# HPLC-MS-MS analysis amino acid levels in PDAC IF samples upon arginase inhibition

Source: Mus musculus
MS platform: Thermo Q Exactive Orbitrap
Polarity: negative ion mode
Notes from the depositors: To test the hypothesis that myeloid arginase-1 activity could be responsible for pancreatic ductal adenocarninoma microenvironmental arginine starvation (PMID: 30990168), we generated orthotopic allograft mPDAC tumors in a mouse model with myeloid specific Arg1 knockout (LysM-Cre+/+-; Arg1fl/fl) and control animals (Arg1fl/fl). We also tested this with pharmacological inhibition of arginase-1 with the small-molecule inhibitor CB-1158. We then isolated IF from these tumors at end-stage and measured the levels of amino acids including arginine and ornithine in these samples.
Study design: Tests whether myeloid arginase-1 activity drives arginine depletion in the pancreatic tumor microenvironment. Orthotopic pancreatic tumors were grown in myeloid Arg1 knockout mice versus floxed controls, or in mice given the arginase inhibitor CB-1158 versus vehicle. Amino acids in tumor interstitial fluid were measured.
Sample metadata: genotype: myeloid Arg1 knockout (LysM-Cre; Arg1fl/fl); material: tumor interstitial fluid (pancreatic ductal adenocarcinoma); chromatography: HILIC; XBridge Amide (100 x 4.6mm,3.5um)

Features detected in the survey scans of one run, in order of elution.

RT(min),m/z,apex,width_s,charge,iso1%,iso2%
8.70,146.0375,2.3e5,13,-,-,-
8.70,133.0308,1.9e5,8,-,-,-
8.70,132.3010,9.2e4,13,-,-,-
8.70,189.0880,6.3e4,16,-,-,-
8.70,79.0311,5.6e4,11,-,-,-
8.72,164.0388,4.1e5,11,-,-,-
8.72,170.0526,3.7e5,14,-,-,-
8.72,409.1631,3.0e5,10,-,-,-
8.72,133.0226,2.9e5,23,-,-,-
8.72,132.3033,1.8e5,10,-,-,-
8.72,244.0228,1.7e5,14,-,-,-
8.72,133.7313,1.6e5,19,-,-,-
8.72,132.6957,1.6e5,9,-,-,-
8.72,107.0664,1.4e5,12,-,-,-
8.72,390.1175,1.1e5,13,-,-,-
8.72,441.1051,1.1e5,9,-,-,-
8.72,425.1309,1.0e5,9,-,-,-
8.72,133.7333,9.8e4,13,-,-,-
8.72,145.6789,9.7e4,7,-,-,-
8.72,146.8710,9.6e4,9,-,-,-
8.72,82.0301,8.7e4,22,-,-,-
8.72,114.9996,8.0e4,14,-,-,-
8.72,113.0550,7.9e4,37,-,-,-
8.72,260.0581,6.3e4,11,-,-,-
8.72,373.1494,5.6e4,7,-,-,-
8.75,133.0551,5.7e5,13,-,-,-
8.75,133.0569,4.7e5,14,-,-,-
8.75,228.0489,3.4e5,10,-,-,-
8.75,168.0278,3.3e5,12,-,-,-
8.75,134.0491,3.1e5,13,-,-,-
8.75,315.0811,2.7e5,10,-,-,-
8.75,331.1279,2.4e5,10,-,-,-
8.75,331.0552,2.3e5,9,-,-,-
8.75,184.0018,1.8e5,12,-,-,-
8.75,132.8543,1.8e5,20,-,-,-
8.75,293.0988,1.2e5,10,-,-,-
8.75,128.0311,1.0e5,9,-,-,-
8.75,128.0398,9.6e4,10,-,-,-
8.75,267.0720,8.6e4,13,-,-,-
8.75,125.9001,7.3e4,10,-,-,-
8.75,127.9961,6.9e4,17,-,-,-
8.75,239.0341,4.7e4,7,-,-,-
8.75,390.2947,4.4e4,60,-,-,-
8.75,128.0529,4.3e4,16,-,-,-
8.75,100.0404,4.2e4,37,-,-,-
8.75,329.0729,4.2e4,9,-,-,-
8.75,88.0123,3.8e4,13,-,-,-
8.77,147.0431,5.2e5,12,-,-,-
8.77,72.9932,5.0e5,19,-,-,-
8.77,116.0466,4.1e5,14,-,-,-
8.77,275.0214,3.5e5,13,-,-,-
8.77,151.0563,3.3e5,13,-,-,-
8.77,145.9990,2.6e5,10,-,-,-
8.77,146.0949,2.4e5,10,-,-,-
8.77,337.0586,1.6e5,13,-,-,-
8.77,187.0248,9.8e4,12,-,-,-
8.77,94.9906,4.2e4,25,-,-,-
8.77,89.0101,3.7e4,25,-,-,-
8.80,146.0507,6.8e5,12,-,-,-
8.80,89.0153,1.5e5,32,-,-,-
8.80,145.8599,1.2e5,10,-,-,-
8.80,75.0219,7.2e4,17,-,-,-
8.80,231.0317,6.7e4,14,-,-,-
8.80,129.0323,6.2e4,13,-,-,-
8.80,336.0621,4.2e4,10,-,-,-
8.80,265.0686,4.0e4,13,-,-,-
8.82,132.9727,5.8e5,12,-,-,-
8.82,402.1653,3.2e5,10,-,-,-
8.82,389.1335,2.0e5,10,-,-,-
8.82,132.6942,1.7e5,9,-,-,-
8.82,308.9922,1.3e5,10,-,-,-
8.82,274.0252,7.1e4,12,-,-,-
8.85,193.0353,7.0e5,10,1,6,-
8.85,471.1518,2.7e5,7,-,-,-
8.85,156.0278,1.7e5,13,-,-,-
8.85,361.1020,9.6e4,9,-,-,-
8.85,136.0219,9.0e4,22,-,-,-
8.85,314.0971,8.5e4,7,-,-,-
8.85,399.0578,7.8e4,7,-,-,-
8.85,317.0394,6.8e4,9,-,-,-
8.85,171.0776,6.6e4,30,-,-,-
8.85,159.0107,6.6e4,17,-,-,-
8.85,301.0655,6.4e4,6,-,-,-
8.85,134.8654,5.9e4,16,-,-,-
8.85,394.1442,5.8e4,10,-,-,-
8.85,145.1105,5.4e4,10,-,-,-
8.85,84.0459,5.3e4,16,-,-,-
8.85,317.0994,4.5e4,7,-,-,-
8.85,118.9987,3.6e4,6,-,-,-
8.87,175.0361,6.1e5,10,-,-,-
8.87,236.9879,2.4e5,12,-,-,-
8.87,209.0303,2.3e5,21,-,-,-
8.87,256.2363,1.9e5,113,-,-,-
8.87,347.0596,1.1e5,13,-,-,-
8.87,291.1310,8.9e4,10,-,-,-
8.87,139.0447,8.5e4,9,-,-,-
8.87,282.2520,7.2e4,46,-,-,-
8.87,279.0349,6.7e4,14,-,-,-
8.87,143.0542,5.2e4,19,-,-,-
8.87,114.9702,4.0e4,12,-,-,-
8.90,109.0407,6.1e5,12,-,-,-
8.90,258.0382,5.0e5,9,-,-,-
8.90,125.0356,3.3e5,16,-,-,-
8.90,136.0372,2.4e5,12,-,-,-
8.90,227.0648,2.4e5,12,-,-,-
8.90,429.1051,2.4e5,9,-,-,-
8.90,134.8947,2.4e5,9,-,-,-
8.90,160.9114,1.4e5,23,-,-,-
8.90,347.0863,1.2e5,6,-,-,-
8.90,110.9853,1.1e5,16,-,-,-
8.90,360.1182,1.1e5,6,-,-,-
8.90,296.0515,9.8e4,10,-,-,-
8.90,78.9585,8.7e4,12,-,-,-
8.90,181.0386,7.9e4,12,-,-,-
8.90,316.0551,7.9e4,6,-,-,-
8.90,215.0458,7.7e4,9,-,-,-
8.90,125.9001,7.5e4,10,-,-,-
8.90,451.0867,6.4e4,6,-,-,-
8.90,149.9945,6.4e4,17,-,-,-
8.90,235.9914,6.2e4,9,-,-,-
8.90,287.0499,4.2e4,6,-,-,-
8.90,78.9575,4.1e4,17,-,-,-
8.92,243.0388,2.2e5,20,-,-,-
8.92,146.0587,2.0e5,13,-,-,-
8.92,92.0346,1.6e5,27,-,-,-
8.92,136.0434,1.2e5,12,-,-,-
8.92,140.0119,1.1e5,12,-,-,-
8.92,385.0426,9.0e4,9,-,-,-
8.92,189.0405,8.7e4,16,-,-,-
8.92,169.8775,4.9e4,23,-,-,-
8.92,97.0406,4.5e4,23,-,-,-
8.94,88.9884,1.4e5,12,-,-,-
8.94,89.0364,1.1e5,7,-,-,-
8.94,253.2173,1.0e5,52,-,-,-
8.94,312.1426,8.6e4,7,-,-,-
8.94,144.0455,7.5e4,14,-,-,-
8.94,467.0608,6.4e4,6,-,-,-
8.94,122.0328,5.6e4,42,-,-,-
8.94,119.0304,5.4e4,7,-,-,-
8.94,243.0984,4.8e4,7,-,-,-
8.94,398.0741,4.6e4,9,-,-,-
8.97,394.1615,3.8e5,9,-,-,-
8.97,281.2485,2.4e5,131,-,-,-
8.97,325.1745,2.0e5,9,-,-,-
8.97,89.0342,1.4e5,14,-,-,-
8.97,312.0256,1.3e5,13,-,-,-
8.97,78.9593,1.1e5,13,-,-,-
8.97,289.0678,1.1e5,7,-,-,-
8.97,133.0268,1.0e5,17,-,-,-
8.97,136.9913,7.5e4,13,-,-,-
8.97,218.1396,7.2e4,12,-,-,-
8.97,98.9667,7.1e4,13,-,-,-
8.97,269.2121,5.2e4,23,-,-,-
8.97,141.0224,4.5e4,20,-,-,-
8.97,350.0987,3.4e4,9,-,-,-
8.99,238.8917,4.6e5,9,-,-,-
8.99,175.0248,2.6e5,7,-,-,-
8.99,432.1180,8.3e4,7,-,-,-
8.99,363.1306,7.3e4,7,-,-,-
8.99,131.0510,5.8e4,9,-,-,-
8.99,175.0614,4.3e4,12,-,-,-
9.01,96.9695,7.4e5,13,-,-,-
9.01,215.0819,4.7e5,10,-,-,-
9.01,261.1081,2.4e5,15,-,-,-
9.01,226.9963,2.1e5,15,-,-,-
9.01,311.1587,1.5e5,9,-,-,-
9.01,217.0789,1.5e5,10,-,-,-
9.01,203.0674,1.4e5,12,-,-,-
9.01,95.0250,1.2e5,16,-,-,-
9.01,186.0383,1.1e5,16,-,-,-
9.01,132.0433,8.9e4,10,-,-,-
9.01,227.1037,6.6e4,17,-,-,-
9.01,351.1193,6.6e4,7,-,-,-
9.01,276.8479,6.4e4,7,-,-,-
9.01,116.9287,4.1e4,12,-,-,-
9.01,130.0590,3.7e4,9,-,-,-
9.01,91.0506,2.7e4,17,-,-,-
9.04,377.0862,5.3e5,7,1,11,27
9.04,135.0960,4.8e5,12,-,-,-
9.04,114.0197,4.3e5,14,-,-,-
9.04,180.1024,3.5e5,13,-,-,-
9.04,354.2011,2.2e5,9,-,-,-
9.04,334.1749,2.0e5,7,-,-,-
9.04,343.1865,2.0e5,7,-,-,-
9.04,397.1742,1.5e5,9,-,-,-
9.04,284.1475,1.4e5,6,-,-,-
9.04,137.0966,1.4e5,10,-,-,-
9.04,142.9987,1.4e5,13,-,-,-
9.04,253.0375,1.1e5,12,-,-,-
9.04,318.1432,1.1e5,6,-,-,-
9.04,228.9934,9.2e4,10,-,-,-
9.04,75.0130,8.9e4,10,-,-,-
9.04,213.0491,8.6e4,13,-,-,-
9.04,94.9807,8.4e4,15,-,-,-
9.04,349.1148,7.5e4,9,-,-,-
9.04,208.9859,7.4e4,15,-,-,-
9.04,358.2147,6.1e4,6,-,-,-
9.04,288.1550,6.0e4,6,-,-,-
9.04,157.0617,6.0e4,12,-,-,-
9.04,210.0653,5.6e4,7,-,-,-
